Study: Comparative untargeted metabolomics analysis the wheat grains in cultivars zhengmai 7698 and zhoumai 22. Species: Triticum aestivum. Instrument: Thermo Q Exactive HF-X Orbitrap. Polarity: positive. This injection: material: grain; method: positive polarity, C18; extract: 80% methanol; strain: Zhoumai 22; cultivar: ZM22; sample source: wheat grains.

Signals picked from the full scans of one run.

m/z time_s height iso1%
321.1309 348 7.5e6 -
967.4162 348 3.8e6 -
399.1627 349 1.7e7 18
705.3668 349 9.7e6 36
703.3511 349 7.2e6 36
330.1313 349 4.3e6 -
261.1099 349 2.1e7 17
283.1518 349 3.9e6 -
621.3359 350 7.6e6 33
414.3366 350 7.5e6 25
645.3100 350 5.0e6 -
207.0992 350 4.3e6 -
367.2092 350 2.5e7 21
217.1436 350 1.2e7 -
259.0855 350 6.4e6 -
357.1519 350 4.6e6 -
201.0886 350 4.1e6 -
161.0961 350 4.0e6 -
223.1305 351 2.1e7 11
222.1466 351 1.9e7 13
267.1204 351 1.6e7 14
557.1654 351 1.6e7 31
557.2933 351 1.5e7 -
308.2220 351 1.3e7 19
233.0760 351 1.0e7 -
320.1340 351 5.3e6 -
243.0888 351 4.0e6 -
264.1571 351 3.8e6 -
265.0697 351 3.8e6 -
342.1159 352 2.0e7 17
379.2957 352 6.2e6 -
789.3527 352 6.0e6 43
649.3402 352 4.3e6 41
195.1381 352 3.7e6 -
195.0992 352 1.6e7 -
235.1305 352 1.2e7 -
191.1041 352 5.0e6 -
217.0809 352 4.1e6 -
109.1015 353 1.6e7 -
249.1098 353 1.0e7 -
